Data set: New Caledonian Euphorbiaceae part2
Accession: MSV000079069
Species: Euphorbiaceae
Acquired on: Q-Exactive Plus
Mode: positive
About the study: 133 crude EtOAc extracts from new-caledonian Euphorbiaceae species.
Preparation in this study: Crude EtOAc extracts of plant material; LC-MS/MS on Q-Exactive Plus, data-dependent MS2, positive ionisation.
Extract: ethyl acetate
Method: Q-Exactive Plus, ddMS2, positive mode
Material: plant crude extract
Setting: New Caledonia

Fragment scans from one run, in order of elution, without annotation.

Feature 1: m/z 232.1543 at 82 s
# ++++, > 60 %
114.0915
# +++, 25–60 %
214.1436
# ++, 5–25 %
55.0549; 132.1019
# +, ≤ 5 %
69.0704; 73.0654; 79.0547; 83.0496; 96.0811; 97.0653; 101.0599; 115.0758; 115.0948; 145.1010; 215.1461

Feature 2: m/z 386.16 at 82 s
# ++++, > 60 %
70.0657
# +++, 25–60 %
177.0546
# ++, 5–25 %
123.0442; 165.0546; 329.1012
# +, ≤ 5 %
71.0690; 147.0438; 178.0580; 207.0655; 234.1124; 311.0919; 330.1061

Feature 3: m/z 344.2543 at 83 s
# ++++, > 60 %
114.0916
# +++, 25–60 %
227.1753
# ++, 5–25 %
96.0812; 131.1180; 228.1593; 244.2019; 326.2436; 327.2252
# +, ≤ 5 %
55.0548; 69.0704; 89.0602; 101.0601; 113.1078; 115.0760; 115.0949; 133.0861; 195.1492; 209.1653; 214.1439; 226.1915; 228.1791; 229.1632; 245.2052; 328.2299

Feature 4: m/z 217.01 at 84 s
# ++++, > 60 %
157.0109
# ++, 5–25 %
61.0113; 139.0004
# +, ≤ 5 %
69.0704; 79.0218; 81.0703; 91.0546; 95.0858; 105.0701; 107.0858; 119.0856; 131.0853; 133.1011; 143.0858; 145.1009; 147.0805; 147.1169; 155.0704; 157.1008; 158.0143; 159.1166; 161.0958; 174.9850; 175.1492; 199.0032; 199.1477

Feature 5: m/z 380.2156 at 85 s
# ++++, > 60 %
266.1837
# +++, 25–60 %
380.2151
# ++, 5–25 %
267.1867

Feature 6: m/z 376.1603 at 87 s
# ++++, > 60 %
145.0496; 155.0703; 295.1175
# +++, 25–60 %
137.0597; 207.1016; 263.0912
# ++, 5–25 %
109.0651; 127.0391; 139.0757; 149.0601; 149.0960; 151.1118; 161.0961; 163.0753; 165.0547; 173.0960; 175.0755; 177.0908; 179.1065; 180.1145; 181.1223; 189.0909; 191.0703; 191.1065; 193.0861; 199.0756; 205.1226; 217.0860; 221.1172; 233.1170; 235.0964; 245.0803; 249.1119; 281.1015; 296.1210; 313.1279

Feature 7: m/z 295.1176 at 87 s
# ++++, > 60 %
151.1118; 165.0547; 207.1016
# +++, 25–60 %
139.0754; 189.0911; 295.1176
# ++, 5–25 %
105.0702; 119.0857; 121.0650; 123.0805; 133.1011; 135.0805; 145.1013; 147.0806; 149.0962; 151.0759; 152.1151; 161.0961; 163.0752; 165.0910; 166.0579; 166.0988; 173.0962; 175.0753; 175.1118; 177.1274; 179.0705; 179.1067; 180.1144; 181.1223; 203.1065; 205.1220; 207.0653; 208.1047; 217.0858; 221.1171

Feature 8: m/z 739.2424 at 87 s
# ++++, > 60 %
381.1155
# +++, 25–60 %
287.0889; 319.1151
# ++, 5–25 %
337.1258; 382.1187
# +, ≤ 5 %
257.1138; 288.0923; 301.1052; 320.1179; 353.1205; 363.1042

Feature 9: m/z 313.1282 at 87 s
# ++++, > 60 %
145.1013; 163.0753; 163.1115; 173.0961; 180.1145; 189.0911; 191.1066; 217.0860; 219.1016
# +++, 25–60 %
59.0498; 109.0651; 121.0648; 135.0804; 139.0755; 147.0805; 149.0601; 149.0960; 161.0960; 175.0751; 177.0547; 177.0910; 177.1268; 179.1065; 191.0704; 201.0909; 203.1064; 205.1230; 207.1011; 231.1015
# ++, 5–25 %
105.0703; 133.0649; 133.1014; 161.0602; 181.1218; 199.0757; 221.1170

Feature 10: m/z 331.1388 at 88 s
# ++++, > 60 %
145.0495
# +++, 25–60 %
109.0651; 137.0598; 147.0802; 149.0960; 151.1121; 155.0703; 165.0547; 165.0911; 175.0757; 179.1066; 189.0915; 207.1020; 217.0861; 295.1172
# ++, 5–25 %
99.0445; 105.0702; 119.0861; 121.0649; 127.0390; 133.1013; 139.0755; 145.1013; 149.0598; 161.0959; 163.0754; 163.1122; 173.0960; 177.0911; 180.1137; 181.1227; 191.1066; 193.0862; 199.0760; 203.0706; 221.1174

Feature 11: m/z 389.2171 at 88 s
# ++++, > 60 %
95.0496; 109.1016; 133.1014; 153.0911
# +++, 25–60 %
85.0290; 99.0444; 151.1118; 173.1327; 209.1539
# ++, 5–25 %
71.0498; 85.0652; 93.0703; 97.0652; 99.0809; 107.0859; 123.1171; 127.0755; 131.0858; 134.1048; 139.1117; 149.1326; 191.1428
# +, ≤ 5 %
69.0342; 81.0704; 95.0860; 97.0290; 109.0652; 115.0758; 121.1013; 125.0962; 127.0393; 135.0808; 147.1164; 154.0947; 163.1482; 169.1222

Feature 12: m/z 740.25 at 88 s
# ++++, > 60 %
381.1157
# +++, 25–60 %
287.0890; 319.1153; 382.1190
# ++, 5–25 %
288.0923; 320.1190
# +, ≤ 5 %
257.1141; 301.1052; 337.1258; 353.1200; 363.1062; 364.1079; 383.1216

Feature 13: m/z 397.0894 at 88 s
# ++++, > 60 %
397.0891
# ++, 5–25 %
65.9008; 65.9053; 65.9114; 69.0341; 79.0219; 81.9374; 91.0548; 145.0651; 240.0974; 353.1559

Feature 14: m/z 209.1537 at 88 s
# ++++, > 60 %
95.0496
# +++, 25–60 %
99.0445; 153.0911
# ++, 5–25 %
71.0498; 96.0529; 107.0859; 109.1016; 133.1013; 151.1118; 173.1327; 185.9281; 203.9386; 209.1536
# +, ≤ 5 %
55.0549; 69.0705; 81.0704; 83.0497; 85.0655; 93.0704; 95.0861; 97.0651; 99.0809; 109.0651; 111.0807; 121.1015; 131.0854; 135.0807; 139.1117; 149.0600; 149.0965; 149.1328; 154.0944; 177.0549; 185.9642; 186.9273; 191.1429

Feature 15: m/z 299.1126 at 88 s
# ++++, > 60 %
109.0652; 137.0599; 145.0497; 155.0704; 299.1126
# +++, 25–60 %
127.0391
# ++, 5–25 %
81.0704; 85.0653; 91.0546; 95.0497; 97.0652; 99.0446; 111.0445; 114.0917; 127.0755; 139.0389; 149.0599; 149.0963; 153.0184; 161.0961; 165.0910; 167.0340; 175.0758; 177.0546; 177.0913; 178.0984; 179.1061; 189.0910; 191.1063; 193.0863; 199.0759; 207.1014; 217.0853; 219.1016; 235.0968; 263.0912

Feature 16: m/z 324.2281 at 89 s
# ++++, > 60 %
114.0916; 152.1070; 194.1176
# +++, 25–60 %
176.1069
# ++, 5–25 %
98.0605; 110.0601; 131.1180; 153.1103; 166.1230; 193.1333; 195.1217; 228.9288; 246.9386; 263.9414
# +, ≤ 5 %
61.0113; 69.0704; 94.9090; 113.1073; 115.0765; 115.0950; 131.0851; 132.1211; 148.1129; 150.9508; 167.1257; 177.1104; 227.1759; 245.9308

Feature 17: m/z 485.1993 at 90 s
# ++++, > 60 %
305.1357; 485.1992
# ++, 5–25 %
306.1392; 323.1468
# +, ≤ 5 %
203.0529; 324.1489

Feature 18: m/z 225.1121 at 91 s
# ++++, > 60 %
151.0753
# +++, 25–60 %
165.0066; 165.0910; 167.0702; 168.0780; 181.0858; 193.0858
# ++, 5–25 %
135.0806; 137.0117; 150.0674; 152.0787; 153.0546; 162.0675; 164.0831; 166.0942; 176.0830; 180.0776; 183.1015; 192.0781; 194.0921; 195.1014; 210.0885; 225.1118
# +, ≤ 5 %
62.0192; 99.0442; 105.0700; 107.0493; 121.0649; 123.0807; 146.9956; 163.0748; 165.0547; 166.0078; 182.0921; 183.0173; 207.1014

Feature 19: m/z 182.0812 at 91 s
# ++++, > 60 %
136.0757; 164.0705; 182.0811
# +++, 25–60 %
108.0811; 125.0598; 126.0551; 154.0862
# ++, 5–25 %
67.0548; 79.0547; 81.0704; 84.9603; 95.0495; 97.0651; 109.0651; 113.9639; 123.0442; 126.0914; 137.0791; 140.0465; 155.0702; 155.9747; 159.0065; 165.0741
# +, ≤ 5 %
55.0549; 69.0704; 83.0862; 98.0968; 102.9486; 114.9484; 123.0805; 132.9588; 153.0547; 153.0790; 154.9468; 158.9533; 177.9566

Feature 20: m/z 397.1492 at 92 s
# ++++, > 60 %
95.0496; 111.0443; 165.0547
# +++, 25–60 %
83.0496; 109.0652; 121.0648; 137.0596; 139.0389; 147.0802; 149.0598; 151.0391; 161.0597; 161.0959; 175.0752; 183.0654; 193.0860
# ++, 5–25 %
69.0341; 93.0700; 99.0443; 107.0860; 119.0860; 123.0808; 133.0653; 135.0439; 135.0806; 141.0542; 153.0543; 159.0803; 163.0757; 165.0913; 177.0548; 199.1121; 221.0810; 227.1072; 229.0858; 269.1165

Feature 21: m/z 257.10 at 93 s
# ++++, > 60 %
134.9562; 150.9511; 257.0993
# +++, 25–60 %
152.9668; 178.9459; 196.9567
# ++, 5–25 %
55.9350; 61.0113; 72.9377; 89.9403; 90.9480; 101.9504; 114.0914; 154.9663; 168.9617; 178.9083; 179.9632; 197.9748; 234.9903
# +, ≤ 5 %
70.9582; 71.9298; 79.0215; 118.9423; 119.9607; 129.0520; 131.9507; 135.9571; 144.9582; 151.9526; 158.9742; 169.9659; 179.9492; 196.9193; 211.0458; 215.9857; 234.9516

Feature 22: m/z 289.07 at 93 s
# ++++, > 60 %
123.0443
# +++, 25–60 %
139.0390; 163.0390
# ++, 5–25 %
151.0391; 187.0390; 205.0495
# +, ≤ 5 %
91.0548; 95.0495; 111.0080; 124.0479; 124.0513; 127.0388; 135.0441; 140.0427; 145.0285; 159.0444; 164.0424; 167.0339; 177.0544; 185.0596; 197.0591; 201.0548; 206.0530; 215.0702; 225.0543; 229.0495; 243.0654; 245.0450; 253.0496; 271.0595; 289.0670

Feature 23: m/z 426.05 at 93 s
# ++++, > 60 %
174.9690; 246.9928
# +++, 25–60 %
91.0545; 237.9560; 343.9975
# ++, 5–25 %
186.9688; 223.9769; 241.9867; 314.9960
# +, ≤ 5 %
55.9352; 70.8770; 132.9579; 144.9579; 168.9589; 173.9616; 175.9732; 187.0178; 194.9732; 206.0030; 223.0634; 234.9899; 239.9718; 241.0299; 247.0612; 247.9937; 265.0028; 265.0731; 275.0717; 289.0487; 299.1791; 316.0016; 345.0003; 400.8880

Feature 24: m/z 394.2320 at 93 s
# ++++, > 60 %
394.2315
# +++, 25–60 %
266.1839
# +, ≤ 5 %
267.1870; 376.2209; 377.2041

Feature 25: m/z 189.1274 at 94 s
# ++++, > 60 %
171.1169; 189.1275
# +++, 25–60 %
147.1169; 156.0935
# ++, 5–25 %
105.0702; 119.0858; 133.1013; 143.0856; 145.1013; 147.0805; 159.1169; 172.1201; 174.1039
# +, ≤ 5 %
69.0342; 79.0219; 81.0704; 91.0548; 93.0703; 95.0859; 107.0858; 117.0699; 129.0697; 131.0859; 133.0652; 144.9475; 146.1060; 148.1200; 157.0971; 159.0806; 160.0883; 160.1204; 161.0598; 161.0961; 161.1326

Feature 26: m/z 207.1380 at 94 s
# ++++, > 60 %
85.0289; 123.1170
# +++, 25–60 %
207.1379
# ++, 5–25 %
81.0704; 95.0859; 105.0701; 107.0858; 109.1014; 119.0857; 121.1013; 124.1202; 125.0598; 145.1012; 147.0804; 147.1168; 149.0961; 151.0752; 184.9693; 189.1274
# +, ≤ 5 %
67.0548; 69.0705; 86.0323; 91.0547; 93.0703; 109.0650; 121.0649; 123.0445; 123.0807; 131.0853; 133.1015; 156.0931; 161.1325; 165.1279; 171.1167; 174.1041; 190.1314

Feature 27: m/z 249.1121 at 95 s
# ++++, > 60 %
159.0804; 249.1119
# +++, 25–60 %
131.0856; 161.0961; 187.0752; 189.0910; 204.0781
# ++, 5–25 %
105.0703; 119.0857; 129.0702; 133.0647; 133.1013; 141.0697; 143.0855; 144.0571; 145.0648; 145.1012; 147.1165; 157.0647; 160.0836; 169.0764; 170.0721; 170.9142; 171.0803; 173.0598; 175.0751; 188.0796; 188.9248; 199.0750; 203.0704; 203.1433; 205.0837; 216.0778; 221.1169; 231.1015; 231.1361

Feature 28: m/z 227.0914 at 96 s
# ++++, > 60 %
181.0494
# +++, 25–60 %
73.0290; 140.0468; 155.0702
# ++, 5–25 %
123.0442; 182.0528; 209.0807
# +, ≤ 5 %
55.0186; 63.9870; 74.0323; 95.0494; 107.0495; 114.0915; 141.0502; 152.0786; 156.0736; 167.0031; 167.0705; 171.0656; 179.0700; 210.0840; 227.0891

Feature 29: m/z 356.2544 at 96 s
# ++++, > 60 %
114.0916
# ++, 5–25 %
85.0652; 96.0812; 113.0600; 115.0949; 131.1179; 208.1331; 227.1752
# +, ≤ 5 %
69.0705; 95.0496; 112.0759; 113.1077; 115.0756; 190.1227; 207.1486; 209.1366; 225.1603; 226.1911; 228.1595; 228.1792; 244.2017; 338.2443

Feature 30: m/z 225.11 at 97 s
# ++++, > 60 %
151.0753; 165.0910
# +++, 25–60 %
165.0066; 167.0702; 168.0780; 193.0859
# ++, 5–25 %
62.0191; 135.0807; 137.0117; 146.9958; 150.0671; 152.0785; 153.0541; 162.0673; 166.0075; 166.0938; 176.0834; 181.0494; 183.0172; 183.1010; 192.0780; 194.0922; 210.0884; 225.1120
# +, ≤ 5 %
64.0148; 93.0703; 99.0443; 100.1124; 105.0701; 114.0915; 120.0558; 121.0648; 123.0805; 155.0225; 163.0739; 182.0935

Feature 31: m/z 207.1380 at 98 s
# ++++, > 60 %
95.0859; 123.0806; 149.0961
# +++, 25–60 %
107.0858; 119.0857; 121.1014; 161.1324; 184.9693; 189.1274; 207.1379
# ++, 5–25 %
57.0342; 67.0549; 69.0704; 71.0497; 81.0704; 83.0497; 85.0288; 85.0653; 93.0703; 95.0495; 99.0443; 105.0701; 109.0652; 109.1016; 123.1168; 131.0851; 133.1011; 135.0803; 137.0961; 145.1008; 147.0802; 147.1168; 150.0998; 151.0753; 165.1273; 171.1166

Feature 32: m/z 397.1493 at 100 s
# ++++, > 60 %
95.0495; 111.0443
# +++, 25–60 %
83.0496; 109.0652; 121.0650; 137.0596; 147.0804; 149.0595; 161.0594; 163.0752; 175.0753; 193.0859
# ++, 5–25 %
99.0440; 119.0858; 123.0804; 125.0597; 129.0549; 133.0649; 135.0804; 139.0388; 141.0544; 151.0388; 151.0752; 153.0544; 165.0548; 165.0908; 167.0706; 177.0543; 177.0906; 183.0654; 199.1115; 203.0700; 205.0851; 211.0966; 221.0803; 229.0859

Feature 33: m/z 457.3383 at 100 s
# ++++, > 60 %
114.0916
# +++, 25–60 %
227.1753
# ++, 5–25 %
96.0812; 131.1180; 209.1648; 226.1912; 228.1594; 244.2017; 327.2278; 340.2585; 357.2858; 439.3277; 440.3136
# +, ≤ 5 %
69.0704; 97.0651; 113.1077; 115.0755; 115.0948; 132.1019; 132.1212; 195.1491; 210.1483; 214.1432; 228.1793; 229.1632; 245.1857; 245.2055; 308.2327; 309.2157; 322.2488; 328.2310; 339.2746; 341.2448; 358.2878; 422.3004; 441.3161

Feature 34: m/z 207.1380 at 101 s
# ++++, > 60 %
119.0857; 123.0806; 147.1168; 149.0961; 161.1326; 184.9692; 189.1273; 207.1379
# +++, 25–60 %
95.0859; 105.0702; 107.0858; 109.0651; 121.1014; 133.1013; 137.0961
# ++, 5–25 %
57.0342; 69.0341; 69.0705; 71.0497; 81.0703; 83.0495; 93.0704; 95.0494; 109.1015; 121.0648; 123.1169; 135.0808; 135.1166; 145.1012; 147.0806; 151.0754; 161.0960; 163.1117; 165.1274; 171.1167; 174.9854

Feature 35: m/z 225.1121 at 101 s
# ++++, > 60 %
151.0754
# +++, 25–60 %
99.0444; 165.0067; 165.0911; 167.0702; 168.0780; 193.0859
# ++, 5–25 %
71.0498; 93.0704; 95.0860; 105.0703; 107.0859; 109.0652; 121.1012; 123.0806; 123.1169; 135.0807; 137.0117; 137.0964; 146.9960; 147.1167; 149.0961; 150.0674; 152.0786; 162.0674; 167.1063; 176.0829; 181.0858; 182.0924; 183.1022; 183.1382; 192.0783; 194.0922; 195.1017; 210.0887; 225.1117

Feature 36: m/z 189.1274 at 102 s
# ++++, > 60 %
171.1168; 189.1273
# +++, 25–60 %
119.0857; 147.1167; 156.0933
# ++, 5–25 %
69.0341; 79.0217; 105.0702; 107.0858; 131.0856; 133.1012; 143.0854; 144.9471; 145.1011; 147.0804; 159.1169; 161.0963; 161.1328; 172.1201; 174.1039
# +, ≤ 5 %
65.9902; 67.0548; 69.0704; 81.0703; 91.0547; 93.0701; 95.0857; 117.0698; 120.0888; 121.1013; 128.0619; 133.0648; 145.0649; 146.1057; 148.0833; 157.0973

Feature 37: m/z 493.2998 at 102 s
# ++++, > 60 %
379.2677
# +++, 25–60 %
493.2992
# ++, 5–25 %
64.0904; 380.2709
# +, ≤ 5 %
87.0449; 262.1518; 281.1475; 348.2255; 362.2420; 367.2211; 407.2615

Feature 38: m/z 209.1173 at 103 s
# ++++, > 60 %
131.0856; 149.0961
# +++, 25–60 %
71.0497; 93.0703; 95.0495; 107.0858; 121.0650; 121.1013; 145.1012; 163.1116; 191.1068; 203.9382; 209.1171
# ++, 5–25 %
69.0341; 69.0705; 79.0547; 81.0705; 83.0497; 91.0546; 99.0443; 105.0702; 107.0495; 109.0651; 132.0891; 133.1012; 135.0806; 141.0546; 149.0599; 150.0995; 153.0546; 153.0909; 167.0704; 178.0989; 181.0858; 185.9279; 194.0938

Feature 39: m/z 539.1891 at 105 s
# ++++, > 60 %
175.0366
# ++, 5–25 %
64.0315; 64.0351; 176.0399; 539.1908
# +, ≤ 5 %
128.8855; 160.1561; 161.0200; 176.7901; 214.9757; 250.8592; 253.0421; 276.8908

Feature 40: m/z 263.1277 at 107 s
# ++++, > 60 %
97.0652
# +++, 25–60 %
119.0493; 139.0754
# ++, 5–25 %
69.0705; 81.0704; 93.0702; 105.0702; 109.0651; 119.0858; 121.0650; 131.0856; 137.0598; 147.0802; 147.1171; 151.0748; 159.0799; 161.0596; 161.1324; 171.1166; 173.1326; 175.0754; 175.1116; 189.1275; 193.1223; 199.1117; 201.1271; 203.1065; 203.9314; 217.1224; 235.1328; 245.1176
# +, ≤ 5 %
98.0685; 120.0526; 133.0646; 147.0437; 263.1278
